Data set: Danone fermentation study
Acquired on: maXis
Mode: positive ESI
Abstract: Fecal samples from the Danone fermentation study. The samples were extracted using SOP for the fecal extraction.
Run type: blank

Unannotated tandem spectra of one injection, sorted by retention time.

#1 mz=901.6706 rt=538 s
BEGIN PEAKS
899.9457   18
899.6137   26
898.9319   8
881.2903   8
841.5611   8
815.0546   10
814.5560   12
589.5488   13
588.5546   28
587.5525   100
566.7990   9
556.8587   8
498.9133   13
421.2446   9
337.1078   17
226.9512   53
158.9644   36
117.0940   9
END PEAKS

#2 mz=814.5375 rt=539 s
BEGIN PEAKS
814.5387   100
812.5641   8
812.5070   3
812.3143   3
812.2122   5
812.0614   8
807.0703   3
792.2647   3
792.0418   8
791.5174   6
785.5197   7
677.1216   3
531.3181   3
337.1096   4
284.8104   3
226.9471   6
150.1324   3
87.0438   6
END PEAKS

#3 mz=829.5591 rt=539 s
BEGIN PEAKS
829.5630   100
827.5912   8
827.5444   9
807.0463   9
762.5142   9
562.3682   8
560.3969   8
556.8542   8
414.7826   13
352.7998   17
337.1056   8
226.9520   43
216.9316   12
184.8927   17
166.1243   9
158.9632   13
157.0984   8
90.9760   17
END PEAKS

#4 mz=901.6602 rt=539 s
BEGIN PEAKS
899.9586   19
899.6304   24
880.6026   9
829.5686   7
816.5634   13
778.8555   7
770.8561   10
634.8733   11
589.5613   14
588.5564   44
587.5485   100
498.9010   8
430.9132   16
337.1077   7
326.9357   7
252.8787   10
226.9533   19
87.0446   12
END PEAKS

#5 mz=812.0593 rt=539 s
BEGIN PEAKS
812.0678   100
809.5768   29
809.5319   29
808.5586   49
793.0356   40
792.5440   69
792.0350   54
791.5377   77
764.8792   34
764.5359   35
764.2203   30
320.8607   67
305.8742   35
297.2019   32
203.1258   31
158.9599   33
134.9979   35
105.0051   27
END PEAKS

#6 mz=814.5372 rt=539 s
BEGIN PEAKS
814.5378   100
812.5627   12
812.0645   13
811.7375   1
793.5471   2
792.5233   2
792.0154   1
791.5300   5
785.5083   1
763.8459   3
582.8998   1
430.9255   2
258.1616   1
184.8906   2
150.1275   1
117.0883   1
90.9787   1
87.0452   4
END PEAKS

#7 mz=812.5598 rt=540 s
BEGIN PEAKS
812.5640   100
810.2199   16
810.0903   20
808.5504   14
792.5347   21
792.0434   73
791.5323   94
768.5223   20
765.1925   25
560.3521   19
357.1886   15
346.7928   22
337.1084   24
287.1687   14
226.9551   32
203.1225   16
90.9788   13
87.0441   24
END PEAKS

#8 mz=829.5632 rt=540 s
BEGIN PEAKS
829.5624   100
827.9113   20
827.5834   14
826.5745   10
826.0870   14
805.5639   10
420.8788   10
352.8041   14
320.8673   11
309.2522   11
226.9512   36
218.9270   17
216.9285   10
184.8902   20
158.9628   14
117.0908   12
89.0649   9
87.0452   24
END PEAKS

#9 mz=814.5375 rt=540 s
BEGIN PEAKS
814.5349   100
812.5548   10
812.0604   11
811.5418   1
793.5386   2
792.5544   4
792.0310   7
791.5352   6
785.5060   1
763.0101   1
762.5112   2
578.0399   1
573.3652   1
329.2211   1
298.1759   1
226.9511   2
200.1214   1
87.0448   2
END PEAKS

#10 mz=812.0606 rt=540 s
BEGIN PEAKS
812.0573   100
809.5853   22
808.5395   15
808.0341   12
792.5327   48
792.0373   72
791.5304   48
769.0327   12
763.0085   17
762.5220   38
727.9891   11
703.5897   11
365.1386   12
362.9272   15
355.2448   11
345.2289   11
226.9556   24
87.0444   97
END PEAKS

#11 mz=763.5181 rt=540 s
BEGIN PEAKS
763.5110   100
761.8575   26
745.2783   10
727.4769   13
488.8665   10
466.0249   13
430.9160   10
389.2783   9
314.2018   13
285.8119   11
284.8150   12
243.9398   12
226.9509   40
200.0841   13
184.8857   19
158.9644   15
91.0048   10
87.0430   12
END PEAKS

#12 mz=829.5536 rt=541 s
BEGIN PEAKS
829.5566   100
827.9035   15
827.5891   11
826.4960   10
826.4423   17
806.0401   18
805.5509   10
595.8958   10
524.8157   10
467.3985   9
447.2941   10
362.9198   10
346.7925   12
302.2071   9
284.8129   16
226.9495   33
216.9191   16
184.8864   11
END PEAKS

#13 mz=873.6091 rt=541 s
BEGIN PEAKS
873.6066   100
871.9332   8
871.1382   10
850.5853   13
844.5834   16
844.0652   12
843.5847   8
810.7506   10
786.5196   10
566.8845   10
430.9067   11
362.9244   18
258.0392   7
233.1747   11
227.9567   10
226.9496   47
218.9193   9
158.9634   8
END PEAKS

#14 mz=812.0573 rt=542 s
BEGIN PEAKS
812.0612   100
809.5760   15
808.5880   9
792.5475   13
792.0340   29
791.5314   68
785.5122   9
768.5272   9
764.5157   11
763.0204   19
762.5226   17
365.1399   9
287.1834   15
226.9528   29
203.1285   9
184.8870   10
117.0943   12
87.0439   55
END PEAKS

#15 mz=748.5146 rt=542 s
BEGIN PEAKS
748.5151   100
746.5727   9
746.5262   9
746.1772   11
745.8521   11
745.5137   28
745.1776   43
745.0981   7
744.8471   27
744.7787   5
726.1569   5
679.4714   5
342.8997   5
285.2053   5
233.1699   5
226.9455   7
216.9204   10
184.8915   14
END PEAKS

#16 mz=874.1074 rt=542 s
BEGIN PEAKS
874.1021   100
872.5710   18
871.8071   4
871.6316   5
870.0938   4
849.5950   5
820.6766   4
817.5598   5
814.5743   4
786.5255   5
536.8127   5
430.9088   7
362.9249   7
337.1057   4
312.8375   4
226.9506   28
158.9673   7
117.0925   4
END PEAKS

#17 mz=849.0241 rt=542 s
BEGIN PEAKS
846.5946   19
846.0727   20
845.5899   44
845.0807   100
844.5898   35
822.5518   14
817.0475   9
816.0455   17
815.5490   45
815.0367   85
814.5320   90
805.5183   25
792.0306   8
791.5375   16
587.5500   13
226.9471   23
226.8786   9
132.9886   10
END PEAKS

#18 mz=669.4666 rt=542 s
BEGIN PEAKS
669.4630   100
667.8257   12
667.4520   10
667.1137   12
666.9800   16
666.7119   24
666.4568   24
666.2104   29
665.9442   10
430.9132   13
362.9230   32
298.9828   10
284.8174   14
232.9232   10
226.9546   60
200.9549   13
184.8798   10
90.9769   15
END PEAKS

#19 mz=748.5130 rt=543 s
BEGIN PEAKS
748.5129   100
746.8745   3
746.5322   11
746.1906   6
746.0392   5
745.8408   11
745.5151   21
745.1805   20
744.8315   7
727.9982   3
430.9092   3
362.9259   3
243.9446   4
226.9521   8
184.8892   5
158.9622   4
90.9769   3
87.0426   3
END PEAKS

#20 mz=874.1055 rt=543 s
BEGIN PEAKS
874.1032   100
872.5826   18
872.1408   4
871.6409   4
871.1296   8
845.0946   3
844.5853   2
566.8843   3
525.3728   2
498.9062   3
430.9143   5
362.9258   5
336.9999   2
294.9377   2
233.1644   3
226.9502   18
208.8888   2
158.9630   5
END PEAKS

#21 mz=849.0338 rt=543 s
BEGIN PEAKS
846.1289   20
845.5931   73
845.0865   100
844.5788   41
816.5442   10
816.0639   10
815.5422   65
815.0355   94
814.5403   95
814.4610   10
792.0250   14
791.5301   10
764.5129   11
599.4505   9
226.9550   9
184.8882   16
175.1447   8
158.9638   8
END PEAKS

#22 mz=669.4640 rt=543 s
BEGIN PEAKS
669.4568   100
667.7908   15
667.4566   8
667.1071   18
666.9756   8
666.4537   30
666.1975   15
571.0569   7
434.9616   7
430.9164   17
362.9213   23
294.9392   9
285.9835   7
264.9315   11
226.9487   62
184.8879   19
181.1178   6
158.9628   34
END PEAKS

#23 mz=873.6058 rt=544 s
BEGIN PEAKS
873.6055   100
871.6229   4
871.5735   3
871.1301   5
870.6216   2
844.0739   2
786.5186   2
764.1973   2
702.8553   1
634.8644   2
566.8953   3
540.8761   2
430.9146   3
347.7918   2
244.1665   2
226.9530   10
158.9651   2
117.0911   3
END PEAKS

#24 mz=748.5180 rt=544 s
BEGIN PEAKS
748.5157   100
746.5330   5
746.1833   5
746.0378   5
745.5112   11
745.1863   13
745.1034   2
744.8502   16
684.4775   2
472.9133   2
430.8076   2
320.8708   2
284.8293   2
226.9516   6
200.9522   2
195.1524   2
157.1217   7
81.0321   3
END PEAKS

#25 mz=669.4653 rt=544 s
BEGIN PEAKS
669.4623   100
667.7852   17
667.4597   14
667.4182   21
667.3427   12
666.7780   22
666.7064   19
666.4557   22
666.2141   15
498.9011   14
430.9123   23
362.9268   47
302.1726   12
226.9527   87
184.8891   37
173.1648   12
158.9644   28
87.0427   14
END PEAKS

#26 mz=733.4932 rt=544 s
BEGIN PEAKS
733.4904   100
731.5209   9
731.0081   22
699.4724   6
631.3972   6
566.8884   10
530.8561   6
498.9004   6
430.9113   19
362.9237   29
354.8182   7
337.1042   6
253.8752   6
252.8766   11
235.1602   9
226.9502   39
215.1450   6
158.9601   10
END PEAKS

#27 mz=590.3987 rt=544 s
BEGIN PEAKS
590.4039   56
588.8935   2
588.5535   43
588.4672   3
588.4329   2
588.3915   3
587.5506   100
456.8394   3
388.8514   1
354.8948   2
352.8869   1
320.8603   1
252.8757   3
244.1663   1
226.9497   2
186.1251   3
184.8894   2
117.0888   1
END PEAKS

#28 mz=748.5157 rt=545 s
BEGIN PEAKS
748.5156   100
745.8374   5
745.5173   9
745.1874   11
744.8393   15
744.5903   3
727.9960   5
725.7985   2
704.4740   2
674.5566   3
624.7695   2
569.7370   2
235.1610   4
226.9469   3
200.9543   4
184.8893   6
175.1288   3
99.0818   2
END PEAKS

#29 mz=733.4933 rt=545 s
BEGIN PEAKS
733.4964   100
731.5421   5
731.0098   9
730.4837   5
712.1526   6
711.9941   6
710.9837   5
710.4980   7
430.9119   22
362.9303   12
337.1056   6
284.8185   9
226.9520   36
216.9213   5
184.8871   6
158.9626   7
131.1174   5
90.9749   5
END PEAKS

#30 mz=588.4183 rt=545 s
BEGIN PEAKS
553.8544   34
481.3212   33
471.7091   31
456.8376   30
429.2878   43
352.9012   100
347.7909   34
344.9099   39
252.8697   51
226.9509   74
218.9211   37
216.9230   79
184.8883   88
162.9991   35
155.0680   32
148.9862   29
117.0896   70
90.9754   43
END PEAKS

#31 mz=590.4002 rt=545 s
BEGIN PEAKS
590.4004   100
588.8755   3
588.5522   39
588.3925   4
587.6257   1
587.5502   91
587.4557   3
587.4222   2
456.8412   2
388.8457   2
354.9096   2
320.8568   2
305.8655   2
226.9525   4
216.9236   3
184.8894   4
175.1321   2
117.0895   3
END PEAKS

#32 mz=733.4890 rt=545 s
BEGIN PEAKS
733.4949   100
731.8907   3
731.5089   9
731.0239   9
729.9835   4
712.1068   2
710.9813   6
710.4861   4
536.8721   2
431.9077   2
430.9113   12
337.1159   2
227.9589   2
226.9512   21
215.1701   3
184.8925   4
158.9658   5
81.0310   3
END PEAKS

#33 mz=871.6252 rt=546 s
BEGIN PEAKS
871.6246   70
868.7019   16
868.5857   22
821.4283   15
746.6224   17
737.5080   17
566.8862   31
498.8890   20
425.2580   20
363.9206   16
294.9398   16
233.1712   15
226.9510   100
200.9495   23
175.1339   16
160.8815   16
158.9622   22
127.0736   15
END PEAKS

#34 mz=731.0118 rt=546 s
BEGIN PEAKS
731.0115   24
729.4914   22
728.9893   30
728.4837   66
727.9703   100
727.4745   75
681.4657   21
646.4472   14
524.8303   15
430.9096   28
388.8458   18
320.8635   13
252.8711   21
243.9434   15
235.1590   17
227.9514   15
226.9509   49
157.1179   18
END PEAKS

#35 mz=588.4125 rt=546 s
BEGIN PEAKS
545.8398   24
515.0353   26
456.8336   35
420.8898   24
273.1802   34
252.8751   25
248.1413   26
244.1683   40
226.9487   55
216.9204   26
215.1402   24
186.1233   67
185.8877   26
184.8914   100
117.0891   26
90.9738   40
81.0315   37
80.9453   49
END PEAKS

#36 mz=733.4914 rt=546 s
BEGIN PEAKS
733.4936   100
731.5318   7
731.0186   14
730.5258   4
711.4938   5
710.9890   4
710.5002   4
681.4652   3
498.3426   2
430.9172   9
372.2538   2
371.2468   2
363.9288   4
362.9350   3
337.0991   3
226.9502   17
185.8828   2
158.9609   4
END PEAKS

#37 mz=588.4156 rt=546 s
BEGIN PEAKS
586.0319   28
516.4727   29
420.8849   33
388.8665   32
350.7981   32
320.8547   32
267.1812   31
252.8785   66
226.9490   59
222.9767   28
218.9204   31
186.0989   30
184.8823   100
175.1273   35
158.9633   43
157.1019   59
117.0912   69
90.9812   56
END PEAKS

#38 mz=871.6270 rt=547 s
BEGIN PEAKS
871.6273   95
869.5775   14
868.8732   19
867.0631   15
851.5920   16
850.5598   17
850.0778   15
786.0308   17
764.5224   22
566.8727   17
498.9067   27
446.7099   14
362.9217   18
226.9496   100
184.8899   23
175.1312   22
117.0919   33
99.0784   15
END PEAKS

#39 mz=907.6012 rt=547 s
BEGIN PEAKS
907.6002   13
904.6309   12
874.6042   50
874.0961   100
873.6097   80
873.0984   16
872.5688   12
811.5380   13
770.8610   11
742.8474   14
566.8959   12
430.9135   36
379.8268   12
348.9916   12
301.9771   11
226.9551   55
216.9292   13
184.8871   28
END PEAKS

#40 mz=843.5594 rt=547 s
BEGIN PEAKS
843.5602   100
841.9070   23
841.5826   31
841.2387   23
841.0659   10
840.8912   11
840.5932   5
840.4007   4
821.0524   7
820.5577   6
815.0411   10
421.8190   4
362.9260   5
226.9528   13
184.8889   7
117.0900   7
90.9769   4
87.0455   8
END PEAKS

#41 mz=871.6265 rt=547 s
BEGIN PEAKS
871.6298   31
869.6025   21
868.8035   11
868.5700   11
863.1232   16
855.4853   11
843.5767   12
824.8212   12
786.8053   11
785.5151   12
738.5094   11
566.8796   22
430.9185   25
362.9322   18
306.2057   11
226.9523   100
213.1130   15
158.9633   18
END PEAKS

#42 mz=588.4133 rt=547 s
BEGIN PEAKS
503.3278   34
455.3800   34
420.8804   41
371.2476   39
352.8996   56
294.9383   42
284.8197   39
226.9493   100
216.9228   82
200.9539   37
186.1266   38
184.8725   47
182.8956   35
158.9639   41
116.0774   31
90.9756   33
81.0314   44
80.9507   56
END PEAKS

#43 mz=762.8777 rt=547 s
BEGIN PEAKS
762.8799   51
757.5327   24
753.3237   23
733.4952   22
727.9717   21
679.4772   25
438.7870   26
430.9118   32
389.2574   22
363.9343   30
325.2340   33
302.2238   26
226.9524   100
216.9189   22
175.1319   23
158.9631   20
115.0786   25
101.0713   36
END PEAKS

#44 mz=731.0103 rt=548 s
BEGIN PEAKS
731.0122   19
729.0052   18
728.9695   11
728.4762   36
728.0945   12
727.9753   40
727.4803   100
710.9887   19
710.4919   23
686.4426   12
681.4551   14
498.9098   12
430.9071   16
320.8663   10
286.8418   11
226.9553   30
184.8895   25
158.9647   14
END PEAKS

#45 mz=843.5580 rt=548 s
BEGIN PEAKS
843.5596   100
841.9200   9
841.6650   3
841.5824   21
841.2382   10
841.0789   10
840.8873   6
821.5687   3
821.0515   5
820.5562   7
815.0210   2
814.5370   3
792.5400   2
540.8824   2
229.1424   3
226.9511   4
203.1293   3
87.0451   3
END PEAKS

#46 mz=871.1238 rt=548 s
BEGIN PEAKS
871.1209   67
868.5658   28
866.5599   26
843.5656   28
787.0466   22
668.7855   22
566.8867   26
545.3674   21
533.2435   20
430.9096   35
362.9265   47
294.9381   22
226.9503   100
200.9484   19
184.8890   35
158.9702   21
117.0928   27
115.0758   28
END PEAKS

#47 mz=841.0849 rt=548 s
BEGIN PEAKS
841.0895   60
821.5641   36
821.0595   41
820.5592   100
817.5592   21
792.0477   20
791.5283   34
783.2166   22
702.8699   20
430.9247   20
357.1906   25
258.1806   23
226.9512   95
200.9501   21
158.9642   20
107.9664   20
87.0449   28
81.0324   29
END PEAKS

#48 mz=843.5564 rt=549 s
BEGIN PEAKS
843.5567   100
841.9202   6
841.5809   13
841.2370   4
841.0825   10
840.9030   4
840.2665   1
839.9458   1
839.5949   1
821.5562   4
821.0666   4
820.5508   9
791.5410   1
336.9354   1
301.2215   2
226.9509   3
158.9653   1
87.0439   4
END PEAKS

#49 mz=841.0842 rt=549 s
BEGIN PEAKS
841.0815   56
837.2320   25
822.0707   15
821.5476   51
821.0609   100
820.5520   96
800.5419   17
792.0419   30
791.5410   23
498.9100   15
430.9210   15
226.9521   43
200.9500   15
184.8864   31
162.9958   15
158.9638   18
139.0751   19
87.0430   38
END PEAKS

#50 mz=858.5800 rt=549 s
BEGIN PEAKS
858.5823   100
856.9201   6
855.6187   6
841.5835   6
840.9158   7
835.0737   12
806.5856   7
723.4686   8
420.8876   9
353.8094   7
352.9066   8
320.8629   6
226.9501   19
216.9243   13
205.1094   7
158.9640   9
117.0908   12
99.0718   7
END PEAKS

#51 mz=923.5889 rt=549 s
BEGIN PEAKS
923.5983   48
922.0109   100
921.5977   19
920.6337   13
920.3155   12
919.9636   12
919.6591   12
919.3417   10
919.2958   14
901.1013   11
844.0601   23
843.5620   14
791.0122   10
420.8745   10
389.8603   11
362.9361   11
226.9545   32
131.0339   19
END PEAKS

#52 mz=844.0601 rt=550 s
BEGIN PEAKS
844.0617   100
842.2499   4
842.0878   4
841.9123   6
841.5786   13
841.2445   2
841.0842   8
840.9036   1
823.5253   1
822.0589   2
821.5618   3
821.0603   4
820.5576   7
815.0384   1
792.0420   2
791.5218   1
226.9514   3
87.0447   2
END PEAKS

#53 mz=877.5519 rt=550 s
BEGIN PEAKS
875.6085   5
875.2758   2
875.1073   25
875.0096   2
874.6085   78
874.1073   100
873.9965   3
873.6086   90
873.0833   4
845.0727   4
844.5723   8
844.0629   16
843.5621   16
820.5605   5
756.8380   2
394.8866   2
226.9508   5
215.1695   2
END PEAKS

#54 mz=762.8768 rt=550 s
BEGIN PEAKS
727.4838   42
680.4561   29
679.4617   34
525.8567   34
488.7739   34
487.3314   27
467.8160   32
362.9261   34
353.8043   29
352.8033   29
325.2132   37
226.9514   100
216.9200   35
184.8938   37
158.9665   47
101.0715   37
87.0449   34
81.0314   33
END PEAKS

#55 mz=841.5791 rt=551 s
BEGIN PEAKS
841.5793   100
839.2377   5
822.0603   8
821.5527   12
821.0554   56
820.8600   6
820.5542   37
792.5299   5
792.0440   13
791.5233   6
566.8925   11
362.9278   7
341.1938   5
226.9493   17
203.1227   10
158.9648   12
87.0447   40
81.0305   5
END PEAKS

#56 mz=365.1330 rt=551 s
BEGIN PEAKS
365.1346   100
363.2411   8
362.1056   1
335.1926   2
300.9671   2
283.3117   2
228.9513   1
226.9498   18
184.9776   2
184.8871   3
163.0738   1
158.9659   3
158.9118   1
90.9772   10
END PEAKS

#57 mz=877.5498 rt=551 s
BEGIN PEAKS
875.6051   13
875.1142   27
874.9166   5
874.6100   63
874.4559   3
874.1097   100
873.6024   89
845.5621   4
845.0822   5
844.5618   14
844.0569   26
843.5566   36
821.0544   4
809.9682   3
573.8390   3
226.9507   11
216.9245   3
184.8907   4
END PEAKS

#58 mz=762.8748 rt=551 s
BEGIN PEAKS
762.8747   100
750.1437   23
736.2011   23
720.0530   23
670.9522   24
624.7521   26
612.4024   36
563.3794   26
505.3419   24
496.3187   43
447.2959   39
420.7841   23
362.9319   35
284.8121   26
226.9487   100
215.1482   24
158.9610   40
87.0440   24
END PEAKS

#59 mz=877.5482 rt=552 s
BEGIN PEAKS
875.6063   14
875.3888   4
875.1120   26
874.6129   75
874.1037   100
873.6038   100
873.0944   7
871.8177   6
845.0600   9
844.5548   27
844.0502   24
843.5562   45
843.2957   4
821.0706   4
820.5503   6
496.3268   5
226.9560   10
216.9223   5
END PEAKS

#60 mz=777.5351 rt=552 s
BEGIN PEAKS
777.5354   100
773.4872   8
719.7548   10
540.8918   13
472.9003   16
437.1916   8
313.1940   17
305.8572   13
294.9377   14
286.8157   9
244.0172   9
226.9557   34
226.8638   9
216.9181   16
200.9486   21
158.9660   8
117.0883   15
87.0436   8
END PEAKS

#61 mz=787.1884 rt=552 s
BEGIN PEAKS
785.5170   100
783.8751   20
783.5314   23
765.5396   17
765.2137   24
764.8619   24
764.5225   65
764.4222   11
764.1890   74
763.8326   13
763.7162   11
763.5134   25
762.5209   12
362.9212   9
346.7845   10
337.1038   12
226.9502   16
184.8868   20
END PEAKS

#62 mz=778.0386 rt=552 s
BEGIN PEAKS
778.0364   100
776.5277   12
776.0389   6
775.5472   7
775.0651   15
615.0115   5
573.7359   5
505.3348   7
460.7726   6
437.7718   5
341.3276   6
313.2114   6
235.1583   5
226.9501   13
200.9402   8
184.8906   10
157.1280   15
87.0452   8
END PEAKS

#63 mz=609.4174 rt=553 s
BEGIN PEAKS
607.3797   100
606.4276   62
606.3591   56
600.3809   58
590.6806   71
568.9810   56
545.2884   60
516.7873   62
404.9158   79
369.8039   65
348.7809   58
293.0703   65
226.9572   62
204.1316   85
200.9506   63
129.9859   63
90.9768   71
87.0460   71
END PEAKS

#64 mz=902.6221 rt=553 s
BEGIN PEAKS
902.6214   100
900.5978   6
900.4449   6
900.2725   8
900.1353   6
899.6296   13
899.2902   8
880.9279   6
880.6041   7
873.5991   17
838.5696   6
587.5557   11
430.9131   11
362.9277   11
352.7979   7
243.9433   7
226.9534   35
158.9646   15
END PEAKS

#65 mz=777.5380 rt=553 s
BEGIN PEAKS
777.5367   100
775.5410   10
775.0595   11
774.5253   4
739.2528   3
603.7443   4
584.4011   3
580.4095   3
503.9832   3
472.8974   7
469.9240   4
437.9857   3
427.3065   4
334.8913   4
293.6967   3
235.1624   4
226.9520   9
90.9755   4
END PEAKS

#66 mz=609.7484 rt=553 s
BEGIN PEAKS
609.7446   100
606.4052   10
606.2267   7
588.3765   10
568.9771   6
560.0344   6
404.9062   8
342.2091   6
336.9336   8
331.2172   5
330.1986   7
247.8245   6
226.9506   6
184.8866   9
158.9628   6
156.9489   5
99.0793   9
90.9767   10
END PEAKS

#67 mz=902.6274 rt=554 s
BEGIN PEAKS
902.6251   100
900.6465   9
900.2866   9
900.1558   8
899.8987   5
899.5944   5
899.3121   5
880.5920   4
874.0940   6
873.6081   4
814.5182   4
587.5529   4
430.9088   8
362.9303   7
227.0144   5
226.9509   30
202.9410   4
158.9627   7
END PEAKS

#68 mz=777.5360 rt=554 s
BEGIN PEAKS
777.5343   100
775.5536   8
775.0540   4
773.9166   4
765.6559   2
743.5097   2
712.7473   2
690.9617   2
481.9511   3
320.8656   4
293.2214   3
285.1743   2
230.0769   2
226.9507   8
200.9499   3
184.8891   5
163.0037   2
90.9755   5
END PEAKS

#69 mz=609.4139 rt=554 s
BEGIN PEAKS
609.4159   100
590.0586   5
574.3928   3
555.2287   3
546.1082   3
473.9655   3
452.9643   3
336.9330   6
305.8775   3
273.1832   5
270.9757   4
248.1429   3
244.1688   4
200.9528   8
157.0990   3
90.9782   5
87.0429   3
80.9484   4
END PEAKS

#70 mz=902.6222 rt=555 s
BEGIN PEAKS
902.6259   100
900.6761   5
900.6230   6
900.2855   4
899.9382   4
899.6096   8
899.5333   3
899.2802   6
873.5883   5
588.5527   6
587.5422   4
430.9129   6
362.9273   3
255.1680   3
226.9544   17
184.8878   5
175.1330   5
158.9657   5
END PEAKS

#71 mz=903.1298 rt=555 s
BEGIN PEAKS
903.1274   100
901.6111   20
901.1089   4
900.6327   4
900.1536   8
899.9470   3
899.8698   5
899.6082   6
873.5820   3
867.4420   3
815.5325   3
588.5448   3
587.5441   6
566.8898   3
430.9116   4
226.9514   15
175.1400   3
158.9622   3
END PEAKS

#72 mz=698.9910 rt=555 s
BEGIN PEAKS
697.4788   17
696.4565   14
695.9824   17
695.7337   9
695.4836   20
695.2191   18
677.5236   10
673.1016   13
611.3942   10
498.9037   20
362.9273   25
284.8090   13
235.1564   9
226.9536   100
222.7627   11
158.9629   27
129.9888   12
90.9755   15
END PEAKS

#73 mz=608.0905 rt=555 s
BEGIN PEAKS
606.4158   35
605.4208   97
539.0403   38
487.3477   49
430.6630   34
404.9030   33
336.9316   100
320.8748   48
270.0074   34
255.1592   53
252.8724   43
244.1671   32
226.9516   70
200.9501   52
186.1261   69
117.0884   47
115.1146   36
90.9779   51
END PEAKS

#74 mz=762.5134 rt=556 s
BEGIN PEAKS
762.5157   100
760.5386   8
760.0306   9
759.4937   3
740.0027   3
739.5128   5
710.4869   2
505.3448   3
447.2925   3
430.9157   6
344.9012   3
305.8747   3
294.9385   3
284.8142   3
267.1758   5
226.9535   9
158.9671   3
101.0705   4
END PEAKS
